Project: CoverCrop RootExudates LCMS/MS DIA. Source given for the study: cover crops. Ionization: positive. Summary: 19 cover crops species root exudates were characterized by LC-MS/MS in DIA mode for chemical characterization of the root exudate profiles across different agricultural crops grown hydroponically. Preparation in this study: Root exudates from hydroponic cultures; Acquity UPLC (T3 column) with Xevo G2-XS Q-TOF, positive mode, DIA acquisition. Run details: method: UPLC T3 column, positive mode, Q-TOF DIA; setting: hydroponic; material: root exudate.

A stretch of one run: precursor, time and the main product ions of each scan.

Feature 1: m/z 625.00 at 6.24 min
100.1120 18
114.0915 100
120.0810 29
196.1694 22
210.1484 53
221.0921 62
228.1598 22
240.1750 17
254.1901 42
256.2058 23
258.2212 33
266.1947 35
268.2104 17
270.2214 45
329.1358 56
341.2437 17
430.2329 36
461.1406 25
556.2396 43
557.2467 19
619.4391 87
620.4425 30

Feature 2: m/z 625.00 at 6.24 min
100.1122 18
114.0918 100
120.0807 17
196.1693 20
210.1487 38
221.0922 31
228.1608 22
238.1591 24
252.1750 19
254.1909 38
256.2053 19
258.2218 34
266.1919 26
270.2218 40
329.1360 29
341.2448 18
430.2338 17
461.1423 29
556.2399 47
557.2482 20
619.4399 82
620.4428 27

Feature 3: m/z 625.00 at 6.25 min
100.1126 21
114.0917 100
196.1694 22
210.1488 33
222.1284 17
228.1612 24
238.1604 35
252.1751 23
254.1910 38
256.2057 21
258.2222 41
266.1935 33
268.2109 17
270.2220 38
341.2441 17
397.3047 18
461.1425 32
556.2404 36
557.2494 17
607.3308 27
619.4396 61
620.4438 21

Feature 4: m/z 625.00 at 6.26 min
100.1124 20
114.0916 100
196.1700 22
210.1483 32
222.1279 27
228.1610 26
238.1592 34
240.1755 20
242.1909 16
252.1744 21
254.1908 38
256.2063 20
258.2217 41
266.1940 35
268.2106 22
270.2215 32
341.2445 18
397.3042 19
461.1417 35
556.2401 21
607.3293 38
619.4387 37

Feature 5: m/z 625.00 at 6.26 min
100.1124 22
114.0918 100
152.1075 21
196.1698 23
210.1484 28
222.1281 38
228.1622 29
238.1589 26
240.1750 18
242.1906 18
252.1758 25
254.1903 47
256.2067 24
258.2220 43
266.1931 31
268.2094 26
270.2217 32
341.2447 17
397.3051 18
461.1422 34
607.3295 43
619.4396 21

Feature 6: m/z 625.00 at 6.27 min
100.1120 22
114.0916 100
124.1128 20
152.1071 44
196.1700 21
210.1478 27
222.1279 41
228.1617 25
238.1601 19
240.1749 21
242.1904 18
252.1758 29
254.1906 57
256.2060 22
258.2217 44
266.1925 29
268.2092 26
270.2211 30
292.1890 21
341.2448 19
461.1421 28
607.3298 31

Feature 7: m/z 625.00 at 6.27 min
100.1125 26
114.0918 100
124.1121 30
152.1068 66
196.1703 25
210.1486 27
222.1281 41
228.1609 28
240.1748 20
252.1759 35
254.1904 72
256.2058 22
258.2215 48
266.1921 32
268.2083 33
270.2216 32
292.1879 32
341.2454 17
461.1418 23
485.1785 23
574.3240 21
607.3295 22

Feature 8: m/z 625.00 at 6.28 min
100.1120 29
114.0916 100
124.1124 35
152.1074 79
196.1700 24
210.1474 33
222.1278 31
228.1609 26
238.1600 19
240.1753 18
252.1762 36
254.1909 79
256.2060 21
258.2219 53
266.1912 29
268.2078 42
270.2215 34
292.1892 36
341.2444 18
455.1928 22
461.1424 19
485.1786 45

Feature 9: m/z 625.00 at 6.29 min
100.1125 27
114.0916 100
124.1125 25
152.1073 52
196.1701 23
210.1487 31
222.1287 28
228.1602 24
238.1595 19
252.1752 30
254.1908 75
256.2062 22
258.2223 53
266.1936 40
268.2081 49
270.2218 35
292.1884 30
341.2446 19
455.1920 20
461.1425 18
485.1784 63
571.1785 24

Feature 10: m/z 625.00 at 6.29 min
100.1122 23
114.0916 100
152.1077 32
196.1692 22
210.1486 29
222.1283 24
228.1602 24
238.1588 17
242.1910 19
252.1762 23
254.1906 66
256.2051 19
258.2218 50
266.1944 43
268.2078 51
270.2220 37
292.1896 17
341.2446 17
353.2295 24
397.3044 17
485.1787 63
571.1779 23

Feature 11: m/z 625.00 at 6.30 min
100.1124 21
114.0916 100
196.1697 25
210.1476 31
222.1277 23
228.1605 24
240.1741 18
242.1910 26
252.1754 20
254.1903 59
256.2055 20
258.2216 56
266.1932 43
268.2073 61
270.2213 38
341.2452 16
353.2292 35
397.3040 17
461.1430 14
485.1782 48
571.1776 20
618.4102 15

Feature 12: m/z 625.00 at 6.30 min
100.1123 20
114.0914 100
196.1704 22
210.1485 31
222.1275 23
228.1615 24
240.1745 18
242.1911 32
252.1751 17
254.1904 48
256.2057 18
258.2221 62
266.1927 41
268.2069 86
269.2092 16
270.2215 46
341.2461 18
353.2299 31
397.3062 16
485.1784 24
529.2303 16
571.1802 15

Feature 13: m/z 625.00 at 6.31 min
100.1123 18
114.0917 100
196.1697 20
210.1480 27
222.1284 23
228.1620 25
236.1440 18
240.1748 19
242.1908 35
252.1749 18
254.1903 42
256.2059 19
258.2221 64
266.1943 49
268.2067 96
269.2088 18
270.2218 47
341.2460 17
353.2301 32
397.3073 16
529.2298 26
607.3295 15

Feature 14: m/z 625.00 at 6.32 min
100.1127 19
114.0915 100
196.1699 22
210.1468 22
222.1275 20
228.1611 23
236.1440 24
240.1748 18
242.1906 26
252.1751 19
254.1905 57
256.2054 18
258.2215 77
266.1934 44
268.2064 81
270.2218 50
341.2440 17
353.2286 41
369.1939 14
397.3053 15
529.2288 33
607.3298 24

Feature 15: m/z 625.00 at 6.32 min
100.1127 19
114.0917 100
196.1690 21
210.1485 27
228.1611 25
236.1437 27
240.1744 17
242.1916 23
252.1752 22
254.1903 62
256.2050 20
258.2214 93
259.2244 18
266.1936 50
268.2076 59
270.2219 56
341.2442 16
353.2295 62
369.1942 18
397.3060 16
529.2300 26
607.3307 29

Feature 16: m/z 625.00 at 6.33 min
100.1121 19
114.0917 94
196.1701 21
210.1484 25
228.1604 23
236.1440 22
242.1914 21
252.1749 21
254.1906 67
256.2059 17
258.2216 100
259.2240 19
266.1937 51
268.2077 36
270.2214 49
341.2439 17
353.2294 82
369.1954 27
380.1826 23
505.3248 17
557.2943 18
607.3297 23

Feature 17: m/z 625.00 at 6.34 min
100.1127 19
114.0920 93
196.1698 20
210.1483 25
228.1613 20
242.1913 18
252.1753 25
254.1909 71
256.2056 18
258.2223 100
259.2249 19
266.1934 58
268.2090 29
269.0931 17
270.2220 48
353.2289 78
354.2336 17
369.1946 26
380.1824 37
505.3262 17
557.2925 25
607.3287 23

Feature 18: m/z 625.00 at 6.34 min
100.1129 20
114.0916 100
121.0284 18
149.0235 41
196.1694 22
207.0656 19
210.1489 25
228.1602 21
252.1752 37
254.1907 69
256.2043 20
258.2216 92
266.1930 65
268.2084 29
269.0924 24
270.2217 51
353.2290 67
369.1946 23
380.1834 50
493.1683 18
557.2925 28
607.3306 24

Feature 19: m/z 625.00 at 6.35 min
100.1128 19
114.0917 91
121.0288 41
149.0234 100
196.1707 20
207.0659 33
210.1477 24
228.1608 22
252.1753 41
254.1908 60
256.2045 18
258.2220 73
266.1928 62
268.2092 30
269.0929 20
270.2211 47
353.2303 38
380.1833 51
395.0738 40
493.1691 27
607.3296 20
618.4131 20

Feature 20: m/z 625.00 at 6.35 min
100.1123 11
114.0916 51
121.0286 40
149.0236 100
196.1696 12
207.0656 32
210.1478 13
228.1607 10
252.1751 26
254.1907 30
256.2054 11
258.2220 37
265.1079 11
266.1929 31
268.2084 15
270.2223 31
380.1830 23
395.0736 63
396.0766 12
397.3055 10
493.1676 17
618.4101 12

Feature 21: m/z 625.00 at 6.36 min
114.0919 36
121.0286 40
149.0238 100
150.0281 9
151.0329 19
207.0657 32
210.1483 10
251.1024 9
252.1751 18
254.1908 25
256.2061 9
258.2218 27
265.1084 9
266.1932 22
268.2089 12
270.2220 22
380.1839 11
395.0740 79
396.0768 15
493.1681 14
603.9235 10
618.4098 9

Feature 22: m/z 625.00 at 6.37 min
114.0915 33
121.0286 38
149.0234 100
150.0273 8
151.0326 39
196.1706 8
207.0654 31
210.1480 9
233.1109 8
236.1438 13
252.1752 14
254.1904 23
258.2210 22
266.1935 17
268.2076 9
270.2216 20
272.2370 10
395.0737 82
396.0772 16
411.0395 8
493.1681 12
603.9233 9

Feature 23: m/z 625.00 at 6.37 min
114.0916 44
121.0287 41
149.0234 100
151.0327 81
207.0657 32
222.1278 11
233.1115 17
236.1436 23
252.1753 14
254.1910 31
258.2216 30
266.1934 23
268.2081 12
270.2217 29
272.2378 12
353.2279 11
395.0740 72
396.0771 14
493.1692 11
511.2506 12
603.9244 12
607.3295 12

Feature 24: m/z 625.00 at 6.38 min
114.0918 51
121.0288 28
149.0236 71
151.0327 100
207.0657 20
210.1487 11
222.1280 21
233.1118 21
236.1441 33
240.1744 12
252.1744 14
254.1909 33
258.2221 37
266.1935 23
268.2083 15
270.2218 32
272.2380 13
353.2296 15
395.0739 39
511.2516 12
603.9244 12
607.3304 15

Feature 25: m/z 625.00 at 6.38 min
114.0917 56
121.0288 15
149.0238 40
151.0328 100
196.1697 12
207.0655 12
210.1490 13
222.1278 29
228.1610 13
233.1117 21
236.1438 47
252.1753 17
254.1907 39
258.2216 44
266.1935 30
268.2079 21
270.2218 39
272.2374 13
353.2293 13
395.0736 13
603.9222 13
607.3300 17

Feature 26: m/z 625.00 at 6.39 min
114.0917 90
149.0236 29
151.0329 100
196.1701 19
210.1475 23
221.1200 20
222.1278 45
228.1618 22
233.1112 21
236.1440 98
237.1467 21
252.1746 26
254.1907 61
258.2219 69
266.1945 50
268.2077 29
270.2220 66
272.2371 22
455.1958 28
455.2203 51
603.9250 22
607.3301 25

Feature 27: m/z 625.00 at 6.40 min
100.1128 14
114.0917 63
151.0331 35
196.1702 14
210.1490 16
221.1202 14
222.1279 27
228.1614 15
236.1436 80
237.1475 17
252.1743 20
254.1909 42
258.2221 52
266.1938 31
268.2080 22
270.2215 47
272.2368 22
455.2105 100
456.2280 14
493.1688 17
603.9237 14
607.3300 13

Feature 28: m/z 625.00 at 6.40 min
100.1124 12
114.0917 57
151.0331 13
196.1702 12
210.1489 13
221.1214 13
222.1281 20
228.1619 12
236.1438 73
237.1472 14
252.1755 23
254.1910 40
258.2222 44
266.1931 26
268.2071 15
270.2217 44
272.2377 37
397.3077 12
441.2099 14
455.2106 100
493.1675 21
603.9232 13

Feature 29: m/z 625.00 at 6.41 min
100.1123 14
114.0917 71
196.1699 15
210.1486 19
221.1209 15
222.1273 15
228.1616 16
236.1438 82
237.1480 16
252.1748 30
254.1911 47
258.2222 57
265.1084 18
266.1935 34
268.2079 19
270.2222 58
272.2375 67
397.3064 14
441.2094 27
455.2083 100
493.1685 40
603.9245 17

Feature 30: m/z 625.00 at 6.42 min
100.1122 18
114.0915 85
196.1701 17
210.1487 24
228.1615 18
236.1438 75
252.1758 33
254.1911 52
256.2054 17
258.2218 71
265.1082 23
266.1935 45
268.2073 20
270.2218 68
272.2378 100
273.2400 21
397.3082 17
441.2105 29
455.1979 39
455.2264 31
493.1685 46
603.9230 18

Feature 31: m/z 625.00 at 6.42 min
100.1118 17
114.0917 87
196.1698 19
207.0670 14
210.1471 25
228.1614 19
236.1442 52
252.1752 28
254.1908 53
256.2052 17
258.2218 69
265.1086 22
266.1934 46
268.2081 22
270.2221 71
272.2376 100
273.2411 22
397.3064 17
441.2094 17
455.1972 21
493.1689 43
603.9235 19

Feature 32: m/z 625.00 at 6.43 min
100.1123 22
114.0915 95
196.1704 21
210.1478 23
228.1608 24
236.1440 36
240.1749 20
252.1748 26
254.1909 57
256.2057 22
258.2216 74
265.1098 24
266.1938 62
268.2073 28
270.2214 72
272.2373 100
273.2403 18
397.3062 19
493.1685 36
581.9431 16
601.3195 19
603.9228 19

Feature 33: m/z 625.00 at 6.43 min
100.1126 22
114.0919 100
196.1706 24
210.1477 24
228.1600 18
236.1440 21
240.1747 23
252.1744 25
254.1909 61
256.2059 19
258.2221 81
265.1092 20
266.1932 71
268.2076 27
270.2215 81
272.2374 82
273.2396 17
397.3064 19
493.1695 25
601.3179 36
603.9241 23
604.4255 16

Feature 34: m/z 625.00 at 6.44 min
100.1122 20
114.0917 100
196.1697 20
210.1489 24
228.1613 21
240.1755 30
252.1758 25
254.1907 63
256.2057 20
258.2217 84
266.1941 78
267.1945 16
268.2079 32
270.2219 78
272.2375 59
273.2388 15
282.2213 15
397.3062 18
493.1677 17
601.3191 47
603.9230 24
604.4241 16

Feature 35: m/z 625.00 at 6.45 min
100.1125 23
114.0918 100
196.1711 23
210.1486 27
228.1619 23
240.1747 34
252.1757 31
254.1909 63
256.2064 23
258.2221 92
266.1931 76
268.2079 35
270.2219 83
271.2260 17
272.2378 47
280.2066 18
397.3068 23
519.3882 21
552.2466 21
601.3212 47
603.9232 27
604.4256 22

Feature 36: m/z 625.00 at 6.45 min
100.1122 23
114.0917 100
196.1700 23
210.1488 23
228.1633 24
240.1746 33
252.1747 28
254.1910 56
256.2059 20
258.2219 84
259.2249 16
266.1938 69
267.1966 17
268.2073 38
270.2221 72
272.2368 34
280.2076 16
397.3062 17
519.3881 27
552.2471 28
601.3203 26
603.9231 20

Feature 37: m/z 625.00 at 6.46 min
100.1125 24
114.0915 100
196.1706 20
210.1484 26
228.1606 21
240.1753 32
252.1758 30
254.1902 67
256.2060 24
258.2223 96
259.2253 19
266.1927 67
268.2076 46
270.2217 84
272.2378 32
280.2067 19
282.2226 19
397.3078 20
493.1692 18
519.3882 23
552.2458 32
603.9235 22

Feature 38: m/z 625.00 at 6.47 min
100.1122 23
114.0919 100
149.0242 21
196.1702 23
210.1470 26
228.1617 24
240.1751 27
252.1757 31
254.1906 73
256.2055 24
258.2225 94
266.1917 59
268.2073 58
270.2220 95
272.2379 32
280.2073 21
282.2217 19
397.3066 20
493.1683 19
519.3870 20
552.2457 30
603.9232 24

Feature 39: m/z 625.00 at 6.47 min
100.1124 24
114.0916 100
149.0241 19
182.1178 21
196.1699 22
210.1480 23
228.1616 23
240.1742 20
252.1751 30
254.1904 87
256.2035 22
258.2215 93
259.2243 18
266.1927 67
268.2068 59
270.2212 88
272.2369 36
280.2068 22
282.2207 19
397.3057 20
552.2466 23
603.9206 20

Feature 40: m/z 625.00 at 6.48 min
100.1125 24
114.0917 100
149.0244 19
182.1174 18
196.1704 22
210.1473 30
228.1625 24
252.1747 24
254.1909 94
255.1938 21
256.2049 20
258.2222 100
266.1926 70
268.2066 55
270.2220 98
271.2255 21
272.2379 38
280.2054 18
329.1359 24
397.3073 21
571.1799 22
603.9233 22

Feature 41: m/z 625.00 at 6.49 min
100.1125 22
114.0918 100
128.0627 19
196.1702 22
210.1480 24
228.1628 24
252.1754 24
254.1909 85
255.1943 20
256.2057 22
258.2223 94
266.1941 75
268.2072 52
270.2223 99
271.2260 21
272.2376 36
282.2223 19
329.1363 56
397.3065 21
455.2246 65
520.3712 22
571.1796 23

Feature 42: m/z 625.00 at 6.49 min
91.0548 14
100.1128 14
114.0916 59
115.0542 12
128.0633 15
196.1692 14
207.0656 13
210.1473 16
234.1280 15
252.1754 15
254.1909 57
255.1940 13
256.2054 15
258.2219 59
266.1936 47
268.2070 32
270.2215 60
272.2375 25
329.1360 64
455.2246 100
456.2288 22
520.3721 21

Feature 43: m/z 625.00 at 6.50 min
91.0544 10
114.0916 38
115.0542 10
128.0636 13
171.1020 11
196.1711 10
210.1481 10
228.1624 10
252.1751 10
254.1906 35
258.2219 35
265.1117 14
266.1932 28
268.2077 18
270.2217 38
272.2367 15
329.1360 60
330.1390 10
377.2404 11
455.2247 100
456.2285 23
520.3718 15

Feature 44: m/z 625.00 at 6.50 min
91.0545 12
114.0916 36
120.0810 16
128.0625 12
149.0237 13
196.1700 11
207.0661 11
252.1753 14
254.1905 35
258.2222 36
265.1145 31
266.1942 28
268.2077 16
270.2219 40
272.2374 17
329.1361 71
330.1394 12
455.2249 100
456.2284 22
461.1420 13
488.2759 18
520.3721 11

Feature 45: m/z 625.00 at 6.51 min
91.0549 17
114.0918 48
120.0811 35
146.0608 23
149.0237 20
196.1701 17
224.1632 20
252.1751 18
254.1909 41
258.2220 45
265.1159 63
266.1929 34
268.2068 18
269.0921 20
270.2221 55
272.2368 23
329.1360 100
330.1398 18
455.2250 86
456.2282 19
461.1423 23
488.2757 46

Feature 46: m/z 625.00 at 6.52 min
91.0545 16
114.0917 48
120.0810 32
146.0607 22
149.0236 18
196.1702 18
207.0661 15
224.1632 17
254.1908 37
258.2224 42
265.1161 58
266.1937 35
268.2066 17
269.0928 19
270.2222 53
272.2372 24
313.1052 23
329.1364 100
330.1400 17
455.2254 42
461.1418 23
488.2757 44

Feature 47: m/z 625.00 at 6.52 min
91.0546 18
105.0336 19
114.0916 56
120.0811 26
146.0605 20
149.0238 20
196.1700 17
247.1075 16
254.1911 44
258.2219 46
265.1150 54
266.1932 39
268.2067 19
270.2222 59
272.2372 25
280.2063 22
313.1049 29
329.1361 100
330.1401 17
455.2244 19
461.1425 23
488.2760 36

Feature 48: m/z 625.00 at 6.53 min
91.0546 20
105.0337 24
114.0919 87
120.0811 21
149.0237 29
196.1701 20
207.0658 27
252.1749 20
254.1908 62
256.2049 22
258.2219 63
265.1125 55
266.1931 53
268.2066 28
270.2218 81
272.2372 36
280.2066 69
313.1056 46
329.1363 100
461.1419 38
488.2761 25
541.1685 22

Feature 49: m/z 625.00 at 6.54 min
100.1124 14
114.0917 63
149.0240 25
207.0652 23
254.1910 40
256.2055 18
258.2225 44
265.1103 36
266.1938 39
268.2071 22
270.2221 56
272.2370 25
280.2063 100
281.2110 24
282.2200 14
284.2340 15
313.1055 26
329.1363 40
397.3073 15
461.1422 41
520.3717 19
541.1678 15

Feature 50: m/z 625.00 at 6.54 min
100.1130 11
114.0918 50
149.0238 22
207.0659 23
252.1760 13
254.1907 30
256.2053 11
258.2221 31
265.1086 31
266.1947 26
268.2075 17
270.2220 38
272.2373 18
280.2068 100
281.2103 21
282.2197 11
284.2346 11
313.1060 11
329.1371 13
397.3061 12
461.1422 44
520.3725 16

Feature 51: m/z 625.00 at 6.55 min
114.0917 55
149.0238 25
207.0655 29
228.1621 12
240.1751 11
252.1753 19
254.1909 31
256.2054 12
258.2220 36
265.1082 41
266.1947 29
268.2069 20
270.2218 44
272.2377 21
280.2062 100
281.2097 21
282.2203 13
284.2334 13
397.3062 13
461.1422 65
462.1460 14
520.3725 14

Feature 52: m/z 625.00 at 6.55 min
100.1127 17
114.0916 75
149.0238 32
207.0655 41
228.1621 17
252.1752 26
254.1910 42
256.2052 18
258.2222 53
265.1077 60
266.1937 35
268.2066 32
270.2220 61
272.2380 33
280.2066 95
281.2093 21
282.2204 16
284.2346 18
373.2197 15
397.3062 18
461.1419 100
462.1463 21

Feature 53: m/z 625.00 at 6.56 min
100.1119 15
114.0918 81
149.0240 29
196.1697 15
207.0655 41
228.1603 18
252.1748 23
254.1912 44
256.2045 16
258.2220 51
265.1080 57
266.1941 41
268.2068 36
270.2221 65
272.2373 34
280.2067 58
282.2209 16
284.2342 19
373.2188 21
397.3072 18
461.1424 100
462.1453 20

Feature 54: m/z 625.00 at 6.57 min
114.0916 93
149.0242 33
196.1698 20
207.0659 45
221.0923 20
228.1616 20
252.1757 25
254.1909 52
256.2041 18
258.2219 58
265.1079 62
266.1935 54
268.2067 52
270.2222 72
272.2374 40
280.2065 40
284.2353 23
373.2196 31
397.3063 23
461.1421 100
462.1460 22
569.1266 18

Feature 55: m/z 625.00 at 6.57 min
114.0917 100
149.0237 29
196.1696 20
207.0656 41
210.1488 17
221.0934 27
228.1605 18
252.1752 19
254.1902 42
258.2215 46
265.1075 52
266.1923 52
268.2062 54
270.2216 66
272.2370 38
280.2060 27
284.2343 24
373.2191 33
397.3064 24
461.1417 84
462.1458 18
569.1259 23

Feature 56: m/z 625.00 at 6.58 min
100.1126 18
114.0918 100
149.0237 30
196.1702 19
207.0659 37
228.1622 19
254.1909 41
258.2218 38
265.1081 48
266.1940 49
268.2068 51
270.2224 54
272.2377 37
280.2062 21
282.2227 17
284.2346 24
373.2200 35
397.3069 27
461.1425 76
462.1456 16
569.1277 22
620.4251 42

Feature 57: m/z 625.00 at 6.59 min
114.0917 100
149.0234 34
196.1705 20
207.0658 42
228.1608 20
254.1910 39
258.2220 40
265.1079 56
266.1963 57
268.2066 47
270.2218 53
272.2374 39
280.2064 21
282.2219 20
284.2331 31
373.2189 37
397.3067 30
461.1417 89
462.1448 19
598.4415 25
620.4247 95
621.4268 32

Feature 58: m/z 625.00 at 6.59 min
114.0918 85
149.0233 26
196.1703 16
207.0654 31
252.1753 16
254.1910 31
258.2217 30
265.1079 47
266.1949 40
268.2065 32
270.2217 41
272.2374 31
282.2226 25
284.2329 26
373.2197 35
397.3065 24
416.3164 23
461.1419 81
462.1455 17
598.4426 27
620.4248 100
621.4280 32

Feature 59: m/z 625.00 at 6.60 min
114.0917 89
149.0237 27
207.0658 33
252.1755 22
254.1916 33
258.2217 30
265.1076 50
266.1951 39
268.2071 31
270.2221 41
272.2371 33
282.2227 70
283.2298 23
284.2328 28
373.2195 37
397.3068 25
416.3161 26
461.1419 89
462.1465 19
598.4423 26
620.4246 100
621.4280 34

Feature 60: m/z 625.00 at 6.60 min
114.0918 61
149.0239 17
207.0663 20
236.1440 20
252.1757 23
254.1918 22
258.2222 21
265.1083 32
266.1953 29
268.2074 22
270.2217 30
272.2373 24
282.2229 100
283.2288 27
284.2340 21
373.2199 28
397.3073 14
416.3165 15
461.1421 58
598.4416 14
620.4255 49
621.4284 17
